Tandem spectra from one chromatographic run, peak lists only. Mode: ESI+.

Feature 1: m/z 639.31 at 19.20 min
m/z	abundance
582.458	283
583.234	1000
611.324	153

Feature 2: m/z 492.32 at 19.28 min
m/z	abundance
380.378	41
474.431	271
475.362	1000

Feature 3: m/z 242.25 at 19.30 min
m/z	abundance
57.049	70
97.098	43
127.143	45
155.138	48
189.239	462
196.191	83
198.232	43
198.991	45
200.208	282
201.120	73
206.250	94
207.211	712
215.178	126
224.221	874
225.241	1000

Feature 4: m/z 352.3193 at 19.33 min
m/z	abundance
95.085	279
97.101	61
109.101	225
121.101	52
123.116	177
128.056	76
135.117	55
137.132	106
141.127	65
142.159	100
149.132	45
151.148	49
161.132	63
195.174	47
209.153	45
240.181	50
251.200	43
299.273	58
307.299	88
317.283	203
335.294	1000
352.324	142

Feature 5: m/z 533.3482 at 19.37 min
m/z	abundance
255.208	228
324.294	71
391.365	142
392.341	375
403.218	66
421.366	174
445.440	83
457.423	62
459.269	55
461.369	59
473.335	253
475.433	243
476.679	58
477.325	152
487.458	79
488.474	60
497.519	140
498.443	62
501.364	67
515.431	1000
516.413	380
524.870	227

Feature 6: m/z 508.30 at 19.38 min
m/z	abundance
133.064	69
135.080	302
161.096	77
191.106	1000
285.148	254
341.210	345

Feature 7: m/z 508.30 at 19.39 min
m/z	abundance
191.122	298
285.152	870
299.120	131
341.195	1000
367.358	69
395.401	82
417.212	524
421.372	43
463.415	89
473.286	93
489.678	46
490.449	243
491.376	310

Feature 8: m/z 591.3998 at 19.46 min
m/z	abundance
479.443	43
533.270	1000
573.402	112
574.436	71

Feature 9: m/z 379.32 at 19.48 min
m/z	abundance
95.085	134
109.101	378
111.116	75
121.101	77
123.116	248
135.116	117
137.096	82
137.132	142
149.060	78
149.132	152
151.148	214
163.148	106
165.163	81
177.163	72
191.179	112
233.226	135
251.236	72
257.153	80
343.223	135
343.299	187
361.309	512
379.318	1000

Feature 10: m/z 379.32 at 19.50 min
m/z	abundance
209.113	45
235.208	42
237.242	40
251.271	86
291.231	47
305.286	45
343.357	151
361.275	1000

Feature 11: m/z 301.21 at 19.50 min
m/z	abundance
149.059	42
188.083	91
189.091	241
216.114	59
217.122	1000

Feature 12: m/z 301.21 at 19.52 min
m/z	abundance
149.072	49
189.058	129
217.095	1000
243.137	46
245.151	67
255.257	41
283.231	243

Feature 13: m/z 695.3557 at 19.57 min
m/z	abundance
309.361	45
635.325	57
637.551	56
639.418	44
664.133	46
665.328	45
677.682	334
678.648	181
686.722	1000

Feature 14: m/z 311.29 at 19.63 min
m/z	abundance
81.093	91
95.108	203
109.127	483
123.111	347
125.128	130
127.106	162
137.135	284
149.127	126
151.167	951
165.155	475
169.203	91
177.154	106
179.173	206
191.187	310
193.228	90
205.209	153
233.223	246
255.034	99
267.286	128
275.291	1000
279.253	130
293.270	925

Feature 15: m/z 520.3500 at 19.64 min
m/z	abundance
307.108	48
363.171	1000
419.233	976
475.297	357
520.352	41

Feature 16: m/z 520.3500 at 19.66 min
m/z	abundance
419.199	133
474.727	101
475.329	1000
502.393	45

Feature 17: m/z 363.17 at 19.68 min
m/z	abundance
251.046	607
307.109	1000
363.172	495

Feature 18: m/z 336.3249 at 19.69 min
m/z	abundance
95.085	211
97.101	147
109.101	196
111.116	89
114.091	87
121.101	101
123.117	150
128.107	88
133.101	62
135.117	126
137.132	92
142.122	70
147.116	69
149.132	86
151.015	76
156.138	65
161.132	70
163.015	126
163.148	74
301.288	584
319.298	1000
336.324	979

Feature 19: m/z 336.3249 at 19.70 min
m/z	abundance
226.247	43
240.205	46
301.330	367
318.391	104
319.356	1000

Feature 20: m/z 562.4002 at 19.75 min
m/z	abundance
283.199	152
432.107	45
476.366	92
504.208	44
527.484	41
543.481	68
544.481	282
545.438	128
553.935	1000

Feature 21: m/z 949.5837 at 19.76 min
m/z	abundance
251.046	57
307.109	249
363.171	1000
419.234	278

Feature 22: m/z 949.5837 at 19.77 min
m/z	abundance
251.037	70
307.086	116
363.133	537
419.181	504
475.228	1000

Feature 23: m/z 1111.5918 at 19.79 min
m/z	abundance
251.046	107
307.108	322
363.171	1000
393.086	48
419.233	203
525.179	121
581.241	551
637.304	173

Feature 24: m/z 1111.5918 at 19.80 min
m/z	abundance
251.031	100
307.098	94
363.180	253
419.214	242
475.305	445
581.283	235
637.385	1000

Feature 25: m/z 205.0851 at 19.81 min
m/z	abundance
135.166	278
149.088	1000
163.176	104
187.148	164

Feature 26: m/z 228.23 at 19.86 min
m/z	abundance
169.120	41
175.161	427
193.181	779
210.210	235
211.221	1000

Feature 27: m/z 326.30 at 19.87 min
m/z	abundance
291.335	43
298.328	1000
308.308	164

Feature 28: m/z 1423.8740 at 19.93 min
m/z	abundance
670.472	133
749.362	156
787.625	125
839.053	285
851.466	156
876.336	108
877.820	186
949.763	329
1066.793	231
1139.817	172
1151.572	324
1167.470	131
1187.490	122
1243.356	115
1286.908	261
1324.780	222
1326.057	281
1365.667	130
1380.892	230
1387.888	216
1405.713	165
1423.869	1000

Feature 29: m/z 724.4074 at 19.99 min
m/z	abundance
364.295	171
515.412	113
540.164	127
594.454	117
615.898	110
636.551	121
637.551	123
638.465	313
661.498	286
664.510	163
666.641	138
678.450	141
679.464	243
683.802	144
689.539	153
690.655	130
692.691	147
694.269	182
705.717	243
706.627	891
707.536	1000
715.903	485

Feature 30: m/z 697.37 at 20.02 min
m/z	abundance
118.085	55
133.085	73
140.143	106
340.002	125
369.184	152
433.149	88
471.317	51
567.596	53
581.368	55
583.256	82
611.324	334
639.319	1000
697.371	625

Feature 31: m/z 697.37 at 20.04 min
m/z	abundance
323.271	92
610.531	57
637.381	157
638.509	52
639.467	1000
679.633	139
680.492	146
688.692	44

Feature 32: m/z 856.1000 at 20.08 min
m/z	abundance
339.968	302
436.011	55
481.991	1000
500.001	206
838.968	430

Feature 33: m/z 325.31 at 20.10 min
m/z	abundance
91.054	117
95.085	512
97.101	466
107.085	143
109.101	920
111.116	449
121.101	235
123.116	1000
125.132	160
135.080	256
135.117	222
137.132	416
141.127	104
149.132	242
151.148	347
163.147	214
165.163	248
191.179	153
205.195	111
282.315	172
283.318	109
307.263	161

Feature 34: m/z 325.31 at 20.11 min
m/z	abundance
109.130	116
111.149	57
123.148	179
137.127	96
141.039	45
151.136	180
163.144	41
165.212	153
177.157	47
179.169	63
193.222	97
195.220	44
205.218	51
251.237	47
265.260	56
267.326	44
269.231	118
279.171	43
289.316	333
298.320	707
307.309	1000

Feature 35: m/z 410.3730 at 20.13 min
m/z	abundance
336.372	75
350.347	125
352.313	390
354.396	79
365.411	140
366.215	56
369.243	149
374.349	174
378.447	45
391.479	118
392.378	1000
393.284	357

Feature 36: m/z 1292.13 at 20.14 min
m/z	abundance
612.384	228
638.410	271
974.563	1000
992.029	187
1000.565	142
1007.786	378
1008.699	142
1103.476	172
1104.703	171
1125.651	161
1137.448	189
1149.825	205
1150.868	226
1156.995	385
1194.624	247
1205.718	303
1220.498	313
1232.890	130
1242.522	196
1265.233	157
1273.864	273
1274.705	183

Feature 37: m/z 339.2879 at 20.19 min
m/z	abundance
284.294	46
298.310	1000
312.325	291
322.283	45

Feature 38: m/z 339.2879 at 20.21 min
m/z	abundance
284.235	120
294.342	153
298.297	1000
304.380	42
309.377	47
312.336	792
322.322	567
323.270	172

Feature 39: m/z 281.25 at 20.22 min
m/z	abundance
95.129	48
109.094	68
111.090	70
123.088	81
137.121	109
151.121	138
155.161	55
165.165	101
169.120	70
179.172	108
183.090	101
193.201	47
197.179	126
205.190	72
207.219	213
211.158	96
235.231	394
245.204	177
246.227	123
263.212	1000
264.256	271
281.254	227

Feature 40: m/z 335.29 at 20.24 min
m/z	abundance
95.133	76
109.133	113
123.153	115
137.137	82
149.094	59
165.166	76
179.194	67
191.243	52
193.179	71
207.195	63
209.188	86
221.211	58
223.204	99
233.228	89
237.273	69
251.239	94
265.317	86
277.275	49
279.299	81
289.280	65
299.289	184
317.313	1000

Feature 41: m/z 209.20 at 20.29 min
m/z	abundance
123.159	67
149.012	535
153.129	50
163.137	48
167.071	324
173.158	83
191.085	1000

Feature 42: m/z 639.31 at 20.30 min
m/z	abundance
369.182	140
394.089	75
395.091	62
526.183	137
527.186	312
582.245	205
583.248	1000
611.326	123
639.313	213

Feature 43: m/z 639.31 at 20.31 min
m/z	abundance
582.526	266
583.332	1000
611.417	220

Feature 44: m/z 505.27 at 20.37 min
m/z	abundance
136.016	1000
218.096	235
411.304	145
445.372	171
446.412	79
447.434	61
449.377	82
458.289	177
487.425	384
488.403	73

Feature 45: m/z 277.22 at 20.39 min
m/z	abundance
111.136	187
135.154	176
137.182	201
149.094	245
151.112	366
155.143	47
161.084	131
163.145	173
165.109	283
175.144	545
177.187	82
179.168	172
189.121	107
191.220	89
193.217	235
203.146	465
205.247	72
219.258	75
221.085	223
235.300	70
249.180	58
259.223	1000

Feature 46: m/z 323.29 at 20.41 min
m/z	abundance
109.123	97
123.143	155
137.116	57
151.135	70
165.136	77
177.147	40
179.199	57
181.221	41
191.245	53
211.149	45
221.257	41
239.285	48
263.204	46
265.287	199
267.183	56
277.213	56
281.301	41
287.301	173
305.288	1000
306.285	44

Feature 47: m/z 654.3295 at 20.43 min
m/z	abundance
137.894	56
144.142	65
263.018	66
269.855	62
336.678	62
430.421	66
462.542	83
476.421	72
488.482	67
489.435	67
525.171	305
538.430	73
569.519	61
581.240	1000
603.885	68
637.306	230

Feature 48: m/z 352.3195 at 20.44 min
m/z	abundance
95.085	288
97.101	65
109.101	241
121.101	57
123.117	196
135.117	56
137.132	109
141.127	77
142.159	98
149.132	51
151.148	51
161.132	67
179.143	41
195.174	54
239.198	50
251.200	50
289.288	45
299.273	54
307.299	96
317.283	198
335.294	1000
352.322	334

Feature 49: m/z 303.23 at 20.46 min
m/z	abundance
149.059	51
173.096	79
177.091	43
191.106	21
201.127	477
219.138	39
303.232	1000

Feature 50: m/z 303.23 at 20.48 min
m/z	abundance
135.081	50
149.050	106
163.150	51
177.106	134
191.136	128
201.144	1000
205.243	54
219.122	159
229.157	65
233.247	96
245.158	60
247.202	91
257.319	78
285.236	622

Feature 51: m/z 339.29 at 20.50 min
m/z	abundance
137.119	61
151.129	72
195.124	51
283.216	255
293.249	354
303.255	147
304.289	41
321.295	1000
322.345	64
339.289	255

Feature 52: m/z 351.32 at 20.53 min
m/z	abundance
109.095	72
123.137	65
127.110	93
137.148	48
149.107	87
151.185	97
165.099	79
205.199	50
225.187	47
229.142	81
239.192	731
293.334	121
295.191	106
305.341	65
306.310	46
315.310	89
333.307	1000
334.290	113
335.303	298

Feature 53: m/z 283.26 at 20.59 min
m/z	abundance
95.109	68
123.124	105
135.109	50
137.144	115
149.178	43
155.196	79
163.170	49
169.203	42
181.152	78
185.197	46
227.143	134
247.280	319
265.283	1000
266.300	50

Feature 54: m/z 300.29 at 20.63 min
m/z	abundance
140.164	51
282.317	1000
283.298	459

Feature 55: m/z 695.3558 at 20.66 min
m/z	abundance
283.235	56
309.367	40
310.271	42
621.320	48
639.316	68
677.674	308
678.473	343
686.592	1000

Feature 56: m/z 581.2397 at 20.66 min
m/z	abundance
147.117	54
239.047	61
337.023	316
393.086	464
469.117	212
525.180	924
526.183	100
581.242	1000

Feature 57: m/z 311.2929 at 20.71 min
m/z	abundance
276.271	97
281.256	104
284.287	349
294.281	1000
295.232	44

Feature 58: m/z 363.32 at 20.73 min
m/z	abundance
109.112	67
123.089	78
177.156	59
179.199	50
193.182	59
207.220	45
235.227	63
251.226	43
277.302	55
289.307	44
303.330	45
305.291	86
307.158	351
327.395	77
345.317	1000
346.309	75

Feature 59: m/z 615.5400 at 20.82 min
m/z	abundance
460.475	62
476.465	417
477.425	50
502.517	111
503.485	1000
504.575	145
597.566	48
598.521	181
606.913	67

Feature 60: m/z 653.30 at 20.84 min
m/z	abundance
369.177	166
597.260	1000
635.401	42

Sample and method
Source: Homo sapiens
Instrument: LTQ Orbitrap Velos
Study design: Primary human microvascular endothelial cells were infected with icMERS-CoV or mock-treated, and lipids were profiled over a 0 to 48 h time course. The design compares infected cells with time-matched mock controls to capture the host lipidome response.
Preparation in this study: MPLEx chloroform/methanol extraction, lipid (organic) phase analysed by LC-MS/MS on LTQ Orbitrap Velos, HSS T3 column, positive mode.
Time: 48 h
Material: primary human microvascular endothelial cells
Method: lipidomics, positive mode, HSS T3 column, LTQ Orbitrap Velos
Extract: MPLEx chloroform phase (lipids)
Treatment: mock infection
Study: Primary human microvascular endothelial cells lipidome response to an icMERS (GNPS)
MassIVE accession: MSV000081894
